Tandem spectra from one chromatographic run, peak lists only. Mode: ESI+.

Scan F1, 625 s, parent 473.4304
strong (>30%): 173.1039 198.1580 228.1935 244.1749 286.2696
medium (5-30%): 163.0985 181.1355 227.2177 314.2503 340.3300

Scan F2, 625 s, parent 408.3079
strong (>30%): 221.1378 249.0991 250.1560 266.1282 362.2473
medium (5-30%): 220.1382 222.2007 248.1846 294.2263 390.3869

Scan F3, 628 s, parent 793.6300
strong (>30%): 408.1967 708.3367 711.3395
medium (5-30%): 221.1818 362.3309 709.3041 712.1951 733.1979 735.3514 775.9261

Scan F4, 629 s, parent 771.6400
strong (>30%): 687.0820 689.8879 711.3347 712.2050 713.3353 727.3101 753.5231
medium (5-30%): 688.9445 714.2480 754.4930

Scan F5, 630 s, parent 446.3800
strong (>30%): 361.0749 386.1665 388.1145 401.9359 428.3859 429.2600 430.0939 437.5261
medium (5-30%): 364.0290 414.3159

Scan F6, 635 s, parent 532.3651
strong (>30%): 496.4995 514.4775 515.4429
medium (5-30%): 371.2770 446.9568 450.9487 472.1490 473.3949 495.5689 513.5258

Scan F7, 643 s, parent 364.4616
strong (>30%): 329.2476 347.2688
medium (5-30%): 135.0714 203.0296 249.2804 277.1327 305.2668 308.0781 328.0181 336.1676

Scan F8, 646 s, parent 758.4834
strong (>30%): 184.0713 699.7292
medium (5-30%): 477.3406 503.1688 673.5105 698.6789 700.9506 702.4907 740.4509 741.4476

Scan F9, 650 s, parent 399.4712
strong (>30%): 299.1508 311.3780
medium (5-30%): 199.0327 296.2742 353.3175 358.4378 381.3524
weak (<5%): 255.2247 300.2441 382.3951

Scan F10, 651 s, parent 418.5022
strong (>30%): 376.4557
medium (5-30%): 128.9536 274.9118 377.4599
weak (<5%): 140.1040 143.1062 274.1389 357.4379 358.4034 386.9036

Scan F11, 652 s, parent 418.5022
strong (>30%): 358.4183
medium (5-30%): 359.3992 376.3561 400.3453 401.2994
weak (<5%): 333.0975 377.4444 383.3520

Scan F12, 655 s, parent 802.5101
strong (>30%): 128.9534 184.0733 329.2426
medium (5-30%): 164.9202 353.0615 355.7096 537.4225 583.3937 619.4295 640.0988

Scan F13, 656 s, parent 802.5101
strong (>30%): 717.4213 720.4378
medium (5-30%): 496.3405 718.2545 721.4970 742.3134 743.4171 744.4880 759.6746 784.6114

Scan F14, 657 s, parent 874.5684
strong (>30%): 575.5726 601.5486 656.3589 789.4293 792.3337 793.3476 814.5255 816.4721 856.7018 857.8020

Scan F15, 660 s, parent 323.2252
strong (>30%): 305.2361
medium (5-30%): 139.0294 165.1035 171.1962 213.2400 225.2821 263.1372 287.1889 291.2887 295.2704

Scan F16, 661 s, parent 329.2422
strong (>30%): 253.0647 311.3474 312.3069
medium (5-30%): 237.1295 242.2698 247.0818 251.2567 268.3325 269.2526 310.3656

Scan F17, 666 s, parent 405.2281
strong (>30%): 293.2942 345.1301 387.2423
medium (5-30%): 123.0953 279.3032 319.9127 322.9517 347.1035 349.2191 388.1714

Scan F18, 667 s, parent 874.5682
strong (>30%): 575.5089 731.3670 789.2480 792.3271 793.1420 814.5269 815.6441 857.6996 874.5627
medium (5-30%): 816.6373

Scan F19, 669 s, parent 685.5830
strong (>30%): 210.1853 227.2117
medium (5-30%): 225.1955 226.1799 228.1963 419.3631 437.3752 530.3439 625.4188
weak (<5%): 97.1013

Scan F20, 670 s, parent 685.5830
strong (>30%): 453.3259 595.5319
medium (5-30%): 435.3617 436.3578 437.3721 483.3909 594.9036
weak (<5%): 210.1527 226.2586 653.6573

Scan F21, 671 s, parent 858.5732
strong (>30%): 308.0986 364.2553 581.6075 773.2155 774.1064 775.8663 776.6236 800.5153 801.3540 840.6354

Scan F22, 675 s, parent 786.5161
strong (>30%): 184.0131 701.3723 702.4244 704.3113 705.2657 726.3147 727.3634 728.4400 768.5449
medium (5-30%): 742.2550

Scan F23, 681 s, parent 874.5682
strong (>30%): 575.5635 577.5670 601.6471 789.4561 792.5867 814.6371 815.5726 816.6000 856.4039 857.5523

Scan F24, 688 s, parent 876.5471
strong (>30%): 577.6780 603.5841 756.5198 791.3096 792.5129 794.5125 795.3221 817.2639 818.6576 859.6870

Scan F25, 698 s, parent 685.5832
strong (>30%): 210.1855 227.2119
medium (5-30%): 437.3732 625.4172
weak (<5%): 209.1783 225.1971 226.1810 418.3282 420.3465

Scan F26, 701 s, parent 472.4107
strong (>30%): 325.3180 387.0044 414.2511 454.4153 455.3181
medium (5-30%): 388.0773 412.3482 416.3677 427.4427 428.3255

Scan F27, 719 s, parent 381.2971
strong (>30%): 381.2962
medium (5-30%): 128.9536 340.8824
weak (<5%): 152.0936 169.1214 169.1986 277.7171 339.0790

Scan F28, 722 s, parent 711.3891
strong (>30%): 653.3074
medium (5-30%): 457.2916 625.4251 626.5309
weak (<5%): 454.3361 458.3943 629.2556 651.5450 693.4040

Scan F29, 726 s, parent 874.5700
strong (>30%): 575.4867 601.5953 736.5991 789.4545 790.2219 792.5164 814.4745 815.4752 856.6289 857.7039

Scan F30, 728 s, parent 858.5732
strong (>30%): 773.3259 840.4991 858.5798
medium (5-30%): 742.5086 774.0264 776.2202 798.6495 799.6355 800.6401 813.6295

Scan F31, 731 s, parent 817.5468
strong (>30%): 576.2803 632.3842
medium (5-30%): 219.1686 631.5072 688.4417
weak (<5%): 575.0449 687.8124

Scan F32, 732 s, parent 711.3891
strong (>30%): 626.4209
medium (5-30%): 128.9534 624.2955 625.4183 626.3206 628.4520
weak (<5%): 221.1468 486.6841 549.0884 591.3214

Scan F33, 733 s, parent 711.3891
strong (>30%): 624.3727 626.5339 653.5381
medium (5-30%): 623.4401 625.7176 629.0814 651.3043 652.5237 669.3386 693.3214

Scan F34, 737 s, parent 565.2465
strong (>30%): 104.1067 223.0517 279.1142 453.1216 509.1847
medium (5-30%): 184.0732 215.1428 271.2056 335.1765 565.2471

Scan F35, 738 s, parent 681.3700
strong (>30%): 622.4253
medium (5-30%): 561.5677 593.6484 621.3391 623.2071 639.4310 663.4092 673.0718
weak (<5%): 343.2872 596.0440

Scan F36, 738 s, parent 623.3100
strong (>30%): 434.1576 623.3165
medium (5-30%): 433.1538 435.1597
weak (<5%): 147.1169 148.1203 244.9972 296.1136 377.0912 378.0949

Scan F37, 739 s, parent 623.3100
strong (>30%): 434.1808 511.2915 566.3291 567.2693
medium (5-30%): 272.2278 335.1378 336.1922 337.1986 433.1845 510.2384

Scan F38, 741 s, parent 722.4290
strong (>30%): 637.5747 639.6320 640.5571 662.3079 686.6181 704.4230 705.5451
medium (5-30%): 429.2884 535.4969 627.4376

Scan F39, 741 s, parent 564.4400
strong (>30%): 104.1067 564.4379
medium (5-30%): 184.0733
weak (<5%): 124.9999

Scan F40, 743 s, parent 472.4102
strong (>30%): 188.1828 386.9992 387.9846 391.0052 412.1695 414.2677 417.2664 454.3495 455.2767
medium (5-30%): 453.5200

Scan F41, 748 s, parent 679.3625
strong (>30%): 594.9087 596.7745 619.3775 621.4328 661.5535
medium (5-30%): 593.8910 605.3750 618.6318 662.5392 669.6932

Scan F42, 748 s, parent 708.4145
strong (>30%): 509.1829 621.3107 623.3981
medium (5-30%): 121.9808 128.9534 279.1165 433.1530 538.3239 625.4140 626.4207

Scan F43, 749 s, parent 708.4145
strong (>30%): 621.2961
medium (5-30%): 623.3476 625.8055 626.4615 627.2189 647.8979 650.5402 690.4952 691.4310
weak (<5%): 624.1367

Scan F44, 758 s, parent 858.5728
strong (>30%): 720.6356
medium (5-30%): 773.4214 774.3081 776.1724 777.0916 798.5894 799.4262 801.3193 828.3126 840.8168

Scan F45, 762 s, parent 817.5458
strong (>30%): 481.3094 688.4113 744.4663
medium (5-30%): 457.2233 735.3008 757.4857 758.5982 759.6174 799.7574 800.6702

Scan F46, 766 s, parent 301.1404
strong (>30%): 240.2005 241.1348 243.2119 245.1466 283.1706 284.1589 301.1437
medium (5-30%): 189.1126 219.0212 269.1268

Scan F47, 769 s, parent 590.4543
strong (>30%): 572.4715 573.4390 590.4457
medium (5-30%): 184.0731 505.0921 531.2229 532.3027 533.1675 554.5289 581.9630

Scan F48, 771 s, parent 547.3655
strong (>30%): 528.5278 529.4810 530.3574
medium (5-30%): 461.9822 462.8991 465.1522 487.0508 488.4400 489.3246 511.4334

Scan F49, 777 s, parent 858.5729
strong (>30%): 773.5428 777.2271
medium (5-30%): 521.3698 776.1660 798.4282 799.0383 799.7820 801.4510 840.7206 841.6695

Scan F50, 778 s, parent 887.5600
strong (>30%): 785.6411 829.6019
medium (5-30%): 801.5633 802.4634 805.4713 828.5511 830.4558
weak (<5%): 588.2853 704.6986 869.6635

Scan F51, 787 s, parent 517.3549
strong (>30%): 499.4799
medium (5-30%): 359.3634 419.3652 431.8979 433.1583 457.5579 459.3952 467.3654 481.4843 500.3958

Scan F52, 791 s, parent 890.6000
strong (>30%): 805.2916 808.4872 830.4949 831.4761
medium (5-30%): 732.6576 748.9985 806.1396 832.5792 846.5170 872.7315

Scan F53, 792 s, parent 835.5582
strong (>30%): 219.1742 308.1242 364.1867
medium (5-30%): 128.9532 184.0729 252.0602 336.1908 652.5952
weak (<5%): 163.1109 198.9739

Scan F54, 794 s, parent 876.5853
strong (>30%): 577.5733 603.5486 738.3963 791.5202 794.3721 795.1356 858.4608
medium (5-30%): 578.4697 818.3172 859.6963

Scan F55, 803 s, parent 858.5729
strong (>30%): 704.7641 729.4513 773.3110 774.2078 777.3558 798.4036 799.3040 800.5629 840.5461 841.5891

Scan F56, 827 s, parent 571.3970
strong (>30%): 413.2365 486.2399 487.1788 489.2632 511.4542 527.2194 553.2631 554.4798 562.8809
medium (5-30%): 535.4625

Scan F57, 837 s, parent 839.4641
strong (>30%): 286.9519
medium (5-30%): 569.2858 696.5578 720.5386 780.5145
weak (<5%): 754.3120 760.6573 779.4498 781.4877 821.6356

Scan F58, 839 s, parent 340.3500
strong (>30%): 305.3600 323.3728
medium (5-30%): 304.3567 322.3581
weak (<5%): 242.2715 270.2902 284.2985 303.3436

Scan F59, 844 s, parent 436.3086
strong (>30%): 376.2887 436.3098
medium (5-30%): 98.9751 394.2991

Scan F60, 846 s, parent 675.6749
strong (>30%): 184.0732
medium (5-30%): 185.0770 186.0780 303.3036 321.3137 338.3413
weak (<5%): 136.0923 168.9920 181.8041 446.2289

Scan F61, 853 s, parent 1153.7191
strong (>30%): 1068.7476
medium (5-30%): 775.5066 891.2134 1069.6102 1071.6226 1096.4664 1110.2871 1115.7334 1122.8876 1134.5713

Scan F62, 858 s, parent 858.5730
strong (>30%): 713.5453 773.3517 778.5944 798.6304 799.6704 840.6254
medium (5-30%): 712.5919 776.6255 800.5692 815.4728

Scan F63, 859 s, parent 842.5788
strong (>30%): 757.5231
medium (5-30%): 522.4230 760.4785 782.0197 782.7554 783.4159 784.4720 824.5975
weak (<5%): 485.3501 765.5512

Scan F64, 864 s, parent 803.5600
strong (>30%): 219.1402 220.1475 786.5179
medium (5-30%): 203.1303 204.1242 221.1759 730.4628 785.4650
weak (<5%): 729.6502 784.2560

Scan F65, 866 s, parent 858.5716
strong (>30%): 329.2473 640.2112 773.4787 798.5210 799.5164 800.5416 822.4942 840.6684
medium (5-30%): 423.3704 772.7362

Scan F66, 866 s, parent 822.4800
strong (>30%): 766.4404 822.4881
medium (5-30%): 548.2741 604.3333
weak (<5%): 184.0731 219.1750 330.1060 341.9256 386.1808 693.5033

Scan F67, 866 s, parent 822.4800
strong (>30%): 604.2593 766.4169
medium (5-30%): 548.3466 763.4823
weak (<5%): 386.0726 737.2437 762.4924 765.5731

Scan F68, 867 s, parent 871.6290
strong (>30%): 219.1001 786.4086 813.4097
medium (5-30%): 784.4734 787.2800 789.3012 790.1682 811.4646 828.0883 852.9903

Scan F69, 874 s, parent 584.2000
strong (>30%): 237.0793 238.0797 239.0760
medium (5-30%): 311.0978
weak (<5%): 128.9529 313.0965

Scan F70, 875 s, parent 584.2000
strong (>30%): 535.1016
medium (5-30%): 237.0954 238.1327 239.0709
weak (<5%): 313.1219 371.1818 373.1882 526.5253 533.2797 567.4765

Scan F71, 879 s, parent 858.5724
strong (>30%): 773.4839 798.4601 800.5731 840.5432
medium (5-30%): 774.2145 776.0500 776.7062 799.4402 802.4926 826.6390

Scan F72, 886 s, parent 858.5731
strong (>30%): 773.4089 798.4404 800.5959 840.7175
medium (5-30%): 755.2896 776.6044 777.4264 799.5244 814.1498 826.6556

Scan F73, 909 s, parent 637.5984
strong (>30%): 210.1852 227.2119
medium (5-30%): 525.1790 530.4940 547.5210 581.2381
weak (<5%): 189.7742 233.2868 242.2112 571.2679

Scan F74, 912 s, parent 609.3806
strong (>30%): 363.2659 419.3014 475.2556 524.3522 527.0029 551.4290 553.4665 591.6129 592.4562
medium (5-30%): 295.2583

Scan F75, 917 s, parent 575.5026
strong (>30%): 239.2151 263.2251 319.2869 575.5103
medium (5-30%): 161.1123 163.1398 175.1310 245.2488 501.4477 519.5088

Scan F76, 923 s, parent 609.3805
strong (>30%): 184.0731
medium (5-30%): 185.0769
weak (<5%): 94.8988 124.9465 133.0350 175.8053 442.8058 534.5776 539.7743 581.7875

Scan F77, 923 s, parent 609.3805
strong (>30%): 184.0353 591.4641
medium (5-30%): 185.1664 354.9844 524.2427 525.0886 549.3534 551.3201 590.6057 592.4157

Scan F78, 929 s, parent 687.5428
strong (>30%): 184.0167
medium (5-30%): 564.5299 669.5198 687.5381
weak (<5%): 603.2726 629.4698

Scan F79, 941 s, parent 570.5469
strong (>30%): 225.1228 272.2310
medium (5-30%): 135.0697 149.0675 254.2286 271.2495 328.2738 496.4917
weak (<5%): 137.0439 207.2281

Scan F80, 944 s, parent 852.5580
strong (>30%): 283.0025 570.5620 592.5632
medium (5-30%): 610.4862
weak (<5%): 264.9818

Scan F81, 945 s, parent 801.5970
strong (>30%): 635.3857 636.3843
medium (5-30%): 183.9897 457.1912 523.2429 592.4073 607.3931 634.4175 652.3903 755.5909

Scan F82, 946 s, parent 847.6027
strong (>30%): 284.0269 762.8704 787.4689 788.6365 789.4702 791.3730 829.6077
medium (5-30%): 283.2013 660.4085 765.5847

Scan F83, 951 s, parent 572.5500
strong (>30%): 272.3149 273.3073 516.2946 572.5436
medium (5-30%): 225.2247 254.3068 460.2552 515.3893 554.2809 555.3396

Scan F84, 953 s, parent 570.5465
strong (>30%): 225.1977 272.3076 514.2744
medium (5-30%): 135.0569 254.3195 328.3326 458.2090 496.5559 513.2844 515.2482

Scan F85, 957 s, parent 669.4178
strong (>30%): 611.5357
medium (5-30%): 193.2095 446.7505 477.4435 525.5451 539.5095 613.3452 624.5558 651.2169 652.0675

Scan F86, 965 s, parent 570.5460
strong (>30%): 225.1576 272.2472 570.5436
medium (5-30%): 123.0852 135.0348 149.0838 254.2373 328.2845 496.5839
weak (<5%): 207.1700

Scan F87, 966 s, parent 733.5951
strong (>30%): 183.9737 715.5687
medium (5-30%): 675.6182 716.4626
weak (<5%): 185.2117 477.4794 690.4631 697.5498

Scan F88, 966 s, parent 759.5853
strong (>30%): 183.9982 697.4773 699.5490 700.4715 701.5170 741.6336
medium (5-30%): 185.0929 572.6975 618.7501 638.1453

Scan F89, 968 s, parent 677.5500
strong (>30%): 184.0718 185.0682
medium (5-30%): 186.0691 659.5468

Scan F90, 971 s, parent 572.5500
strong (>30%): 225.1695 226.1612 272.2730 273.2529
medium (5-30%): 254.2583 255.2569 274.2434 328.3332 329.3031 497.5260

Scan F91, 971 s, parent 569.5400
strong (>30%): 225.1525 272.2736
medium (5-30%): 123.0742 135.0661 137.0837 149.1147 254.2510 328.2826 496.5315
weak (<5%): 207.1684

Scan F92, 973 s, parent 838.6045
strong (>30%): 780.5287 802.4718
medium (5-30%): 653.6825 756.5381 779.8630 806.5922
weak (<5%): 504.5590 549.0887 596.2515 820.5305

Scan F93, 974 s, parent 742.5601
strong (>30%): 619.4467
medium (5-30%): 184.0030 570.5429 618.4329 683.5834 697.4692 698.5626
weak (<5%): 597.5096 684.4964 724.5333

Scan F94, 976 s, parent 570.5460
strong (>30%): 272.2657 570.5500
medium (5-30%): 225.1883 254.2695 273.2766 328.3438 496.5081
weak (<5%): 135.1511 149.0838 226.2488

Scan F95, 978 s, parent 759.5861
strong (>30%): 184.1118 635.5522 741.5674 759.5779
medium (5-30%): 502.4710 620.0336 636.5205 700.6810 701.5370 716.6189

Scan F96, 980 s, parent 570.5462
strong (>30%): 225.1174 272.2198
medium (5-30%): 123.0978 135.1233 254.2572 273.3279 328.2646 496.4720
weak (<5%): 149.1125 207.1374

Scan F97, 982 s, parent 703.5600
strong (>30%): 184.0088
medium (5-30%): 185.0130 186.0241 685.5319
weak (<5%): 684.5181

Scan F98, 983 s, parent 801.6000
strong (>30%): 183.9748 523.3809 607.3585 636.3796 652.3764 755.5474
medium (5-30%): 222.0081 592.3350 606.4482 635.4219

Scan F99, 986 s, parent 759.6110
strong (>30%): 184.0733
medium (5-30%): 90.8891 185.0773 493.8594 531.7846 576.4971 648.7404
weak (<5%): 151.0110 348.8826 378.0489

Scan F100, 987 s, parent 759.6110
strong (>30%): 184.1189 576.4819 700.5020
medium (5-30%): 461.9324 487.4044 575.8394 701.5462 715.4587 723.6060 741.7798

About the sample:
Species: Homo sapiens
MS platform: LTQ Velos ETD
Material: blood plasma
Clinical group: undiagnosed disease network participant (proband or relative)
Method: LC-MS/MS lipidomics positive mode
Title: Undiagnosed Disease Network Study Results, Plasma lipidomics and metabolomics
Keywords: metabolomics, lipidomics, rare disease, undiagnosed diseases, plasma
